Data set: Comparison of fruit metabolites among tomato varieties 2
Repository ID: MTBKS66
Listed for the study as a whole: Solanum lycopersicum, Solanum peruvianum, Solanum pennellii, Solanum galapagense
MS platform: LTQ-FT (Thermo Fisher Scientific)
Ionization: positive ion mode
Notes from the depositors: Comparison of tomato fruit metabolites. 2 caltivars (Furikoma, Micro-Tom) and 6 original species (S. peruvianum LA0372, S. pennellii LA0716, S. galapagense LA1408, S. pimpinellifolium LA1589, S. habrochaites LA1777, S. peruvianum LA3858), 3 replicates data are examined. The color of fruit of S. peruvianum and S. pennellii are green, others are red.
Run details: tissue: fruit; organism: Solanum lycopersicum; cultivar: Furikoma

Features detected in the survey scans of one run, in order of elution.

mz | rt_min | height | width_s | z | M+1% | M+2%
1125.682 | 29.54 | 7.3e3 | 29 | - | - | -
541.281 | 29.57 | 2.8e4 | 48 | - | - | -
539.614 | 29.57 | 1.1e4 | 37 | 1 | 47 | 100
215.847 | 29.57 | 7.6e3 | 31 | - | - | -
198.185 | 29.61 | 1.3e4 | 21 | - | - | -
810.447 | 29.64 | 5.9e3 | 37 | - | - | -
819.414 | 29.68 | 7.7e3 | 16 | - | - | -
266.235 | 29.68 | 4.3e3 | 15 | - | - | -
1120.727 | 29.71 | 1.1e4 | 54 | - | - | -
377.036 | 29.71 | 4.4e3 | 15 | - | - | -
294.264 | 29.74 | 6.4e3 | 21 | - | - | -
612.208 | 29.82 | 7.4e3 | 56 | - | - | -
469.347 | 29.82 | 5.6e3 | 39 | - | - | -
235.182 | 29.85 | 3.1e4 | 13 | - | - | -
811.371 | 29.88 | 5.6e3 | 39 | - | - | -
199.029 | 29.95 | 4.0e3 | 17 | - | - | -
378.038 | 29.99 | 3.1e4 | 388 | 1 | 22 | -
249.206 | 29.99 | 2.7e4 | 33 | - | - | -
207.159 | 29.99 | 9.8e3 | 35 | - | - | -
1101.660 | 29.99 | 8.5e3 | 78 | - | - | -
810.342 | 30.02 | 4.9e3 | 23 | - | - | -
239.212 | 30.06 | 1.6e4 | 105 | - | - | -
308.001 | 30.13 | 1.6e4 | 39 | - | - | -
541.614 | 30.13 | 7.8e3 | 41 | - | - | -
810.446 | 30.13 | 3.7e3 | 14 | - | - | -
381.035 | 30.16 | 2.3e4 | 88 | - | - | -
380.042 | 30.16 | 5.0e3 | 16 | - | - | -
198.185 | 30.23 | 1.5e4 | 43 | - | - | -
235.183 | 30.26 | 3.3e4 | 10 | - | - | -
1101.757 | 30.26 | 3.9e3 | 16 | - | - | -
378.020 | 30.26 | 3.4e3 | 22 | - | - | -
376.042 | 30.33 | 3.2e4 | 12 | - | - | -
834.407 | 30.33 | 6.0e3 | 76 | 2 | 119 | -
811.436 | 30.33 | 4.5e3 | 14 | - | - | -
379.031 | 30.33 | 3.5e3 | 39 | - | - | -
394.327 | 30.36 | 9.7e3 | 16 | - | - | -
546.278 | 30.36 | 8.2e3 | 14 | - | - | -
1102.663 | 30.36 | 7.1e3 | 45 | - | - | -
435.250 | 30.39 | 1.1e4 | 69 | - | - | -
1123.640 | 30.39 | 5.9e3 | 101 | - | - | -
249.206 | 30.43 | 2.5e4 | 26 | - | - | -
391.284 | 30.43 | 1.0e4 | 24 | - | - | -
551.351 | 30.46 | 1.2e4 | 53 | - | - | -
359.747 | 30.46 | 1.0e4 | 90 | - | - | -
469.347 | 30.46 | 9.3e3 | 19 | - | - | -
539.614 | 30.49 | 1.1e4 | 61 | - | - | -
308.000 | 30.53 | 1.6e4 | 25 | - | - | -
224.186 | 30.56 | 1.4e4 | 60 | - | - | -
470.357 | 30.56 | 9.5e3 | 125 | - | - | -
215.848 | 30.56 | 7.7e3 | 27 | - | - | -
198.185 | 30.60 | 1.4e4 | 21 | - | - | -
359.742 | 30.60 | 7.0e3 | 25 | - | - | -
376.043 | 30.63 | 2.9e4 | 8 | - | - | -
376.047 | 30.63 | 6.9e3 | 19 | - | - | -
810.374 | 30.67 | 1.2e4 | 67 | - | - | -
359.751 | 30.67 | 9.4e3 | 63 | - | - | -
541.615 | 30.67 | 7.9e3 | 25 | - | - | -
142.098 | 30.70 | 3.2e4 | 13 | - | - | -
249.206 | 30.70 | 2.7e4 | 6 | - | - | -
382.029 | 30.70 | 1.6e4 | 80 | - | - | -
378.038 | 30.77 | 3.2e4 | 45 | - | - | -
381.035 | 30.77 | 1.9e4 | 27 | - | - | -
199.029 | 30.81 | 5.0e3 | 17 | - | - | -
239.212 | 30.84 | 1.4e4 | 25 | - | - | -
540.955 | 30.84 | 6.2e3 | 67 | - | - | -
811.373 | 30.84 | 5.7e3 | 23 | - | - | -
294.264 | 30.84 | 5.3e3 | 23 | - | - | -
541.281 | 30.88 | 3.2e4 | 77 | - | - | -
546.278 | 30.88 | 9.2e3 | 33 | - | - | -
1102.663 | 30.91 | 6.3e3 | 24 | - | - | -
553.261 | 30.91 | 6.1e3 | 27 | - | - | -
1495.806 | 30.94 | 7.5e3 | 24 | - | - | -
539.616 | 30.98 | 8.2e3 | 30 | - | - | -
1118.686 | 30.98 | 7.4e3 | 136 | - | - | -
376.049 | 31.05 | 4.9e3 | 20 | - | - | -
266.233 | 31.08 | 3.0e4 | 53 | - | - | -
607.264 | 31.08 | 1.5e4 | 49 | - | - | -
207.159 | 31.11 | 1.0e4 | 125 | - | - | -
810.447 | 31.11 | 7.0e3 | 28 | 2 | 66 | -
378.039 | 31.14 | 2.9e4 | 22 | - | - | -
249.206 | 31.18 | 2.6e4 | 41 | - | - | -
811.381 | 31.21 | 6.4e3 | 36 | - | - | -
469.353 | 31.24 | 3.3e4 | 337 | - | - | -
269.809 | 31.24 | 8.1e3 | 12 | - | - | -
541.615 | 31.24 | 6.7e3 | 64 | - | - | -
239.212 | 31.35 | 1.3e4 | 30 | - | - | -
224.186 | 31.35 | 1.3e4 | 32 | - | - | -
810.874 | 31.35 | 1.1e4 | 62 | - | - | -
359.750 | 31.35 | 7.5e3 | 22 | - | - | -
540.939 | 31.45 | 1.2e4 | 15 | - | - | -
235.182 | 31.48 | 3.2e4 | 9 | - | - | -
470.357 | 31.51 | 1.2e4 | 21 | - | - | -
198.185 | 31.51 | 1.1e4 | 32 | - | - | -
378.040 | 31.54 | 2.9e4 | 8 | 1 | 18 | -
609.309 | 31.54 | 5.3e3 | 22 | - | - | -
318.301 | 31.57 | 3.7e4 | 8 | - | - | -
143.118 | 31.60 | 1.3e4 | 44 | - | - | -
1495.806 | 31.60 | 8.7e3 | 29 | - | - | -
195.088 | 31.64 | 6.3e3 | 24 | - | - | -
540.955 | 31.67 | 6.6e3 | 19 | - | - | -
266.237 | 31.67 | 2.6e3 | 19 | - | - | -
551.852 | 31.74 | 7.7e3 | 36 | - | - | -
610.303 | 31.77 | 5.4e3 | 28 | - | - | -
811.372 | 31.80 | 5.0e3 | 26 | - | - | -
269.813 | 31.84 | 7.7e3 | 32 | - | - | -
266.233 | 31.87 | 3.2e4 | 50 | - | - | -
359.748 | 31.87 | 9.0e3 | 28 | - | - | -
539.614 | 31.87 | 8.8e3 | 26 | - | - | -
1123.637 | 31.87 | 4.9e3 | 16 | - | - | -
539.630 | 31.90 | 6.7e3 | 16 | - | - | -
308.001 | 31.97 | 1.5e4 | 70 | - | - | -
376.049 | 31.97 | 6.8e3 | 14 | - | - | -
249.206 | 32.01 | 2.9e4 | 42 | - | - | -
811.436 | 32.01 | 6.7e3 | 42 | - | - | -
142.098 | 32.01 | 6.5e3 | 14 | - | - | -
541.281 | 32.04 | 3.2e4 | 154 | - | - | -
810.900 | 32.04 | 3.1e4 | 81 | - | - | -
810.948 | 32.04 | 7.1e3 | 22 | - | - | -
1119.686 | 32.04 | 6.1e3 | 28 | - | - | -
391.284 | 32.07 | 6.8e3 | 16 | - | - | -
540.621 | 32.07 | 6.2e3 | 44 | - | - | -
1124.646 | 32.07 | 5.9e3 | 28 | - | - | -
551.351 | 32.11 | 9.6e3 | 44 | 2 | 66 | -
324.207 | 32.11 | 6.6e3 | 20 | - | - | -
834.407 | 32.11 | 6.1e3 | 40 | - | - | -
810.599 | 32.11 | 5.1e3 | 8 | - | - | -
198.185 | 32.14 | 1.2e4 | 12 | - | - | -
143.118 | 32.14 | 1.0e4 | 24 | - | - | -
730.538 | 32.17 | 6.4e3 | 44 | - | - | -
470.357 | 32.21 | 1.3e4 | 57 | - | - | -
377.046 | 32.21 | 6.6e3 | 48 | - | - | -
756.554 | 32.21 | 5.9e3 | 47 | - | - | -
609.240 | 32.24 | 6.5e3 | 36 | - | - | -
378.040 | 32.27 | 2.6e4 | 12 | - | - | -
224.186 | 32.27 | 1.3e4 | 110 | - | - | -
784.567 | 32.27 | 1.0e4 | 32 | 1 | 55 | -
625.275 | 32.27 | 7.4e3 | 20 | - | - | -
784.602 | 32.27 | 5.4e3 | 30 | - | - | -
758.553 | 32.27 | 5.3e3 | 20 | - | - | -
1118.686 | 32.31 | 6.5e3 | 78 | - | - | -
294.264 | 32.31 | 4.6e3 | 18 | - | - | -
810.373 | 32.34 | 1.1e4 | 28 | - | - | -
237.187 | 32.34 | 5.7e3 | 32 | - | - | -
359.742 | 32.41 | 8.1e3 | 64 | - | - | -
377.968 | 32.41 | 2.5e3 | 14 | - | - | -
249.206 | 32.44 | 2.4e4 | 30 | - | - | -
611.276 | 32.44 | 4.4e3 | 30 | - | - | -
142.098 | 32.47 | 3.7e4 | 14 | - | - | -
379.033 | 32.50 | 8.1e3 | 26 | - | - | -
380.041 | 32.50 | 5.0e3 | 28 | - | - | -
309.998 | 32.54 | 1.4e4 | 24 | - | - | -
207.159 | 32.54 | 9.8e3 | 20 | - | - | -
1124.641 | 32.54 | 5.8e3 | 14 | - | - | -
835.533 | 32.60 | 8.5e3 | 44 | - | - | -
610.211 | 32.64 | 8.9e3 | 76 | - | - | -
215.849 | 32.64 | 8.3e3 | 31 | - | - | -
1102.665 | 32.64 | 7.0e3 | 44 | - | - | -
266.229 | 32.64 | 4.5e3 | 14 | - | - | -
381.035 | 32.67 | 2.0e4 | 22 | - | - | -
539.621 | 32.67 | 1.2e4 | 54 | - | - | -
1141.656 | 32.67 | 5.9e3 | 14 | - | - | -
1101.732 | 32.67 | 5.3e3 | 24 | - | - | -
391.284 | 32.70 | 7.4e3 | 31 | - | - | -
610.302 | 32.74 | 6.2e3 | 34 | - | - | -
228.196 | 32.77 | 1.8e4 | 12 | - | - | -
541.274 | 32.77 | 9.4e3 | 45 | 3 | 101 | -
785.572 | 32.77 | 7.6e3 | 54 | - | - | -
810.877 | 32.84 | 1.1e4 | 64 | - | - | -
198.185 | 32.90 | 1.3e4 | 70 | - | - | -
377.045 | 32.90 | 7.4e3 | 9 | - | - | -
380.042 | 32.90 | 7.0e3 | 32 | - | - | -
229.199 | 32.93 | 1.2e4 | 17 | - | - | -
269.810 | 32.96 | 8.7e3 | 80 | - | - | -
811.383 | 32.96 | 5.8e3 | 19 | - | - | -
228.194 | 32.99 | 5.7e3 | 22 | - | - | -
810.950 | 32.99 | 5.2e3 | 39 | - | - | -
609.241 | 32.99 | 4.3e3 | 15 | - | - | -
282.021 | 32.99 | 3.6e3 | 9 | - | - | -
811.919 | 33.02 | 3.1e4 | 1020 | - | - | -
249.206 | 33.02 | 2.7e4 | 19 | - | - | -
539.624 | 33.02 | 1.3e4 | 35 | 1 | 47 | -
1120.728 | 33.02 | 1.0e4 | 23 | - | - | -
1125.684 | 33.02 | 9.3e3 | 51 | - | - | -
541.614 | 33.02 | 9.1e3 | 17 | - | - | -
267.236 | 33.02 | 6.8e3 | 11 | - | - | -
810.601 | 33.02 | 5.7e3 | 32 | - | - | -
294.264 | 33.02 | 5.3e3 | 9 | - | - | -
545.944 | 33.05 | 1.2e4 | 38 | - | - | -
811.436 | 33.08 | 7.6e3 | 48 | - | - | -
833.517 | 33.08 | 7.1e3 | 19 | - | - | -
359.746 | 33.18 | 8.3e3 | 24 | - | - | -
391.284 | 33.18 | 6.3e3 | 12 | - | - | -
539.612 | 33.21 | 1.1e4 | 33 | - | - | -
381.035 | 33.24 | 2.1e4 | 36 | - | - | -
551.352 | 33.24 | 9.7e3 | 28 | - | - | -
143.060 | 33.24 | 8.3e3 | 25 | - | - | -
810.341 | 33.28 | 5.7e3 | 22 | - | - | -
817.514 | 33.28 | 5.5e3 | 26 | - | - | -
570.326 | 33.28 | 5.2e3 | 22 | - | - | -
142.098 | 33.31 | 3.4e4 | 12 | - | - | -
